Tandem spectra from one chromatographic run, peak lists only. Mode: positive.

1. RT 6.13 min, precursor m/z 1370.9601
strong (>30%): 439.2027 495.2652 496.2686 551.3280 552.3303 607.3900 608.3930
medium (5-30%): 218.8155 327.0776 383.1406 384.1439 440.2061 663.4529 664.4568

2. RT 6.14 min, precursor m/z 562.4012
strong (>30%): 74.0969
medium (5-30%): 57.0705 321.1245 377.1874 433.2499 489.3125
weak (<5%): 265.0616

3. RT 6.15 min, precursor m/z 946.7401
strong (>30%): 383.1399 439.2028 495.2652 551.3279
medium (5-30%): 218.8760 327.0771 607.3898 663.4501
weak (<5%): 440.2066 495.3508 496.2675 497.2722 552.3287 553.3336

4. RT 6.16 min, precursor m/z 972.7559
strong (>30%): 383.1401 439.2026 495.2650 551.3276
medium (5-30%): 327.0776 607.3904 663.4534

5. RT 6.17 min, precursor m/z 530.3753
strong (>30%): 74.0969 401.2233
medium (5-30%): 57.0705 345.1611 457.2856
weak (<5%): 289.0987

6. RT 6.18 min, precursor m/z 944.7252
strong (>30%): 383.1407 439.2027 495.2654 551.3275 607.3895
medium (5-30%): 303.3192 327.0766 663.4493
weak (<5%): 107.9073 309.8560 574.3484 575.3453 811.2081 938.8521

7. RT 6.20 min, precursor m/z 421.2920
strong (>30%): 265.1775 309.1659 421.2885
medium (5-30%): 57.0703 179.0301 197.0413 291.1551 365.2611
weak (<5%): 94.9230 107.9668 224.8341 265.1503 309.1325

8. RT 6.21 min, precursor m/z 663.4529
strong (>30%): 327.0775 383.1400 439.2026 495.2649 551.3276
medium (5-30%): 57.0705 607.3901
weak (<5%): 55.0281 147.1168 251.0465

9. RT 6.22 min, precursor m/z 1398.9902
strong (>30%): 383.1409 439.2030 495.2659 496.2670 551.3269 552.3329 607.3914 608.3942 663.4538 664.4557
medium (5-30%): 327.0784 384.1434 440.2061 737.3469

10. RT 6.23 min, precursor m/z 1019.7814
strong (>30%): 383.1411 439.2029 495.2649 551.3271 607.3914
medium (5-30%): 327.0779 663.4509
weak (<5%): 103.1010 303.3278 443.9535 495.3485 551.2369

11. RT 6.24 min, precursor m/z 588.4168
strong (>30%): 74.0969
medium (5-30%): 57.0705 347.1398 403.2026 459.2652
weak (<5%): 291.0776 515.3278

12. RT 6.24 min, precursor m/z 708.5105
strong (>30%): 383.1400 439.2026 495.2649 551.3275 607.3901
medium (5-30%): 57.0705 327.0774 663.4526
weak (<5%): 55.0281

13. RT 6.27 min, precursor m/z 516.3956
strong (>30%): 74.0969 387.2440
medium (5-30%): 57.0705 197.0361 237.1402 291.0769 292.0807 331.1803 347.1392 348.1437 359.1759 403.2017 404.2047 443.3054

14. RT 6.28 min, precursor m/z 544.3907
strong (>30%): 74.0969
medium (5-30%): 57.0706 224.1259 359.1769 415.2401 471.3016
weak (<5%): 62.0791 84.8993 109.8738 324.2247 380.2394 508.5883

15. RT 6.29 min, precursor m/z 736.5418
strong (>30%): 74.0969
medium (5-30%): 57.0705 439.2024 495.2650 551.3276
weak (<5%): 327.0778 383.1402 607.3901

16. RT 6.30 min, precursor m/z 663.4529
strong (>30%): 327.0774 383.1399 439.2026 495.2649 551.3276
medium (5-30%): 57.0705 607.3901
weak (<5%): 55.0278 147.1166 251.0467

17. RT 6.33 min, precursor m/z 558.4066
strong (>30%): 74.0970
medium (5-30%): 57.0705 317.1294 373.1918 429.2545 485.3164
weak (<5%): 86.0968

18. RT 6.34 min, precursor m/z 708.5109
strong (>30%): 383.1399 439.2027 495.2651 551.3273 607.3903
medium (5-30%): 57.0705 327.0769 663.4500
weak (<5%): 55.0281 251.0475 303.3385 439.1347 495.3485 497.2683

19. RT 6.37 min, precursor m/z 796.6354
strong (>30%): 235.0515 291.1139 347.1764
medium (5-30%): 57.0705 403.2391
weak (<5%): 459.2997

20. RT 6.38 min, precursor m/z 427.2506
strong (>30%): 213.0061 214.9854 229.0011 232.9958 247.0116 427.2502
medium (5-30%): 197.0116 198.9907 230.9799 248.9904 265.0735 279.0887 281.0686 297.0637

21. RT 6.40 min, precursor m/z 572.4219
strong (>30%): 74.0969
medium (5-30%): 57.0705 331.1451 387.2076 443.2701 499.3329
weak (<5%): 275.0826

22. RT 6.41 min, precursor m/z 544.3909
strong (>30%): 331.1453 387.2076 443.2702 499.3344
medium (5-30%): 57.0705 275.0825
weak (<5%): 74.0967 222.9181 222.9396 225.0670 368.1893 376.1751 432.2368 488.2968

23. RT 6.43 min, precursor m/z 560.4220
strong (>30%): 74.0969 375.2078
medium (5-30%): 57.0705 263.0828 319.1451 431.2703 487.3318
weak (<5%): 459.2965

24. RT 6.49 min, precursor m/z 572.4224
strong (>30%): 74.0969
medium (5-30%): 57.0705 331.1443 387.2078 443.2695 499.3326
weak (<5%): 303.3378

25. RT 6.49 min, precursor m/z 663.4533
strong (>30%): 57.0705 327.0778 383.1396 439.2027 495.2653 551.3272
medium (5-30%): 74.0968 607.3900
weak (<5%): 55.0283 115.1020 194.0143 281.2598 284.1628 303.3139

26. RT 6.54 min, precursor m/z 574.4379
strong (>30%): 74.0969 389.2235
medium (5-30%): 57.0705 277.0984 333.1606 445.2863 501.3479
weak (<5%): 218.7742

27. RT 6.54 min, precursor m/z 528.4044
strong (>30%): 57.0706 74.0970 416.2422 472.3061
medium (5-30%): 303.1126 304.1169 349.2157 353.2104 359.1736 360.1801 367.2244 368.2335 415.2380 471.3015

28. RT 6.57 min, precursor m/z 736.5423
strong (>30%): 74.0969
medium (5-30%): 57.0705 439.2022 495.2662 551.3276
weak (<5%): 219.0750 327.0776 383.1412 607.3911

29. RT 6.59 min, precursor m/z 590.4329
strong (>30%): 74.0969
medium (5-30%): 57.0705 251.0466 307.1096 363.1713 419.2323
weak (<5%): 303.3131 475.2912

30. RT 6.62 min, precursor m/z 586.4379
strong (>30%): 74.0969 485.3167
medium (5-30%): 57.0705 146.8698 225.0815 345.1607 373.1921 401.2226 429.2555 457.2867 513.3472 541.3750

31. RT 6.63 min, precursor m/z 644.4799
strong (>30%): 74.0970
medium (5-30%): 57.0706 303.3101 347.1397 403.2043 459.2669 515.3268 571.3913
weak (<5%): 82.0217 288.8631 303.3432 441.2645 513.9972 624.1503

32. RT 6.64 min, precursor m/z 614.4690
strong (>30%): 74.0969 485.3169
medium (5-30%): 57.0705 373.1920 429.2545 541.3798
weak (<5%): 317.1298

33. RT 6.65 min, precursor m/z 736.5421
strong (>30%): 74.0969
medium (5-30%): 57.0705 439.2021 495.2650 551.3292
weak (<5%): 220.1474 327.0792 383.1398 607.3924

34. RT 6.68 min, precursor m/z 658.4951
strong (>30%): 74.0969
medium (5-30%): 57.0706 303.3129 361.1578 417.2181 473.2821 529.3431 585.3983
weak (<5%): 59.0162 65.0286 215.0723

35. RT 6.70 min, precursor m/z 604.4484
strong (>30%): 74.0970
medium (5-30%): 57.0705 307.1092 363.1708
weak (<5%): 251.0459 419.2326

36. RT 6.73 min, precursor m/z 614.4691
strong (>30%): 74.0970 429.2549 485.3167
medium (5-30%): 57.0706 317.1296 373.1913 541.3805
weak (<5%): 303.3145

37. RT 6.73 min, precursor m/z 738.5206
strong (>30%): 74.0969 647.4215
medium (5-30%): 57.0705 367.1092 423.1707 479.2337 535.2961 591.3593
weak (<5%): 75.1002 553.3215

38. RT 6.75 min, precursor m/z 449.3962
strong (>30%): 449.3966
medium (5-30%): 83.0108 218.9479
weak (<5%): 303.3288 389.3748

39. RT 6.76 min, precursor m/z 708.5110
strong (>30%): 439.2021 495.2649 551.3274 607.3904 663.4528
medium (5-30%): 57.0707 289.0995 327.0773 345.1606 383.1414
weak (<5%): 74.0970 157.8616 303.3207 401.2219

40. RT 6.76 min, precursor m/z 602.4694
strong (>30%): 74.0970 417.2557
medium (5-30%): 57.0705 225.1001 305.1282 361.1907 473.3157 529.3770

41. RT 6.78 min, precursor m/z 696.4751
strong (>30%): 74.0969
medium (5-30%): 57.0705 114.0261 303.3372 359.1375 399.1358 410.7216 567.3195

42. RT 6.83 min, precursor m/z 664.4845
strong (>30%): 74.0969 423.2078 479.2701 496.2688 535.3329 552.3313 608.3939
medium (5-30%): 57.0705 367.1453 439.2033 440.2039 495.2649 551.3284 591.3959

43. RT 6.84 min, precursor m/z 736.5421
strong (>30%): 74.0969 551.3276
medium (5-30%): 57.0705 345.1607 439.2027 495.2651 607.3901 663.4520
weak (<5%): 289.0985 383.1403

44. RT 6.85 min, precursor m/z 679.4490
strong (>30%): 57.0705 327.0770 381.1252 383.1395 437.1875 439.2041 493.2497 511.2569 549.3131 605.3755
medium (5-30%): 339.0767 455.1869 495.2655 661.4310

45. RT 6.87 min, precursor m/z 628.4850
strong (>30%): 74.0970 499.3322
medium (5-30%): 57.0705 387.2065 443.2700 555.3945
weak (<5%): 76.0898 198.0063 312.2694

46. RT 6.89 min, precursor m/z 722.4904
strong (>30%): 74.0970
medium (5-30%): 57.0705 303.3302 307.1115 331.1083 387.1706 537.2754 593.3377 649.4019
weak (<5%): 114.8440 175.1116 251.0478 439.1991 481.2149

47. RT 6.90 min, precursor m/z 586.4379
strong (>30%): 373.1931 429.2549 485.3163
medium (5-30%): 57.0705 74.0969 317.1299 541.3768
weak (<5%): 225.0998

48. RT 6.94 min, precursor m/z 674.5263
strong (>30%): 74.0969
medium (5-30%): 57.0705 235.0519 291.1132 347.1770
weak (<5%): 80.9637 108.0480 225.0817 403.2389 441.2921

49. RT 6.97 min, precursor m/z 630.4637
strong (>30%): 74.0970 363.1703
medium (5-30%): 57.0705 251.0483 303.3278 307.1078 419.2341
weak (<5%): 301.7890 475.2966

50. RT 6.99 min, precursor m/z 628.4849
strong (>30%): 74.0969 387.2073 443.2701 499.3337
medium (5-30%): 57.0705 303.3234 331.1446 555.3922
weak (<5%): 63.9957 73.9656 86.0968 135.1699 205.2249 240.0495

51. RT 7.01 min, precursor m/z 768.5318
strong (>30%): 74.0969
medium (5-30%): 57.0706 151.1114 193.1581 225.0906 251.0458 307.1081 363.1711 419.2336 471.1922 527.2494
weak (<5%): 194.2183 583.3139 639.3701

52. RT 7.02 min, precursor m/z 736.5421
strong (>30%): 74.0969
medium (5-30%): 57.0705 439.2030 495.2648 551.3273 607.3892 663.4517
weak (<5%): 327.0786 345.1599 383.1386

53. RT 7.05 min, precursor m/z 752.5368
strong (>30%): 74.0969
medium (5-30%): 57.0705 218.9625 303.3142 455.1960 483.2626 493.2480 511.2561 567.3209 623.3809 661.4333
weak (<5%): 218.9234 303.3501 549.3124

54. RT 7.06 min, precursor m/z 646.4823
strong (>30%): 57.0705 74.0969
medium (5-30%): 285.1467 321.1485 377.2091 433.2727
weak (<5%): 75.8943 187.1504 225.0745 273.9256 404.8805 405.2737 512.5638

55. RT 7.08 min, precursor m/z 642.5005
strong (>30%): 74.0969 457.2859 513.3491
medium (5-30%): 57.0705 224.1092 345.1587 401.2235 569.4112
weak (<5%): 71.0009 201.0324 489.2888 528.0627

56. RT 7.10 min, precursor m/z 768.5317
strong (>30%): 74.0969
medium (5-30%): 57.0705 193.1583 223.8060 251.0464 307.1086 363.1712 415.1286 419.2326 471.1928 583.3157
weak (<5%): 359.0654 527.2607 639.3767

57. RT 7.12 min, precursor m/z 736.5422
strong (>30%): 74.0969
medium (5-30%): 57.0705 383.1401 439.2015 495.2654 551.3278 607.3935
weak (<5%): 327.0771 663.4513

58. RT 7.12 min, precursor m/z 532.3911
strong (>30%): 74.0969
medium (5-30%): 57.0705 85.9539 215.1917 303.3212 349.2253

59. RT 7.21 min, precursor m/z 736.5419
strong (>30%): 74.0969
medium (5-30%): 57.0705 383.1392 439.2003 495.2661 551.3271 607.3895
weak (<5%): 327.0777 457.3734 663.4477

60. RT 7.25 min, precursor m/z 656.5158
strong (>30%): 74.0969 471.3017 527.3642
medium (5-30%): 57.0705 359.1756 415.2389 583.4257
weak (<5%): 345.1597

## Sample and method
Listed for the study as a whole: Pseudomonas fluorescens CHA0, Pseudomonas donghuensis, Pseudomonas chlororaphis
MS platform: Q Exactive HF
Preparation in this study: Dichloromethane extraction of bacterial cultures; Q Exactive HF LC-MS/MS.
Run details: extract: dichloromethane
Data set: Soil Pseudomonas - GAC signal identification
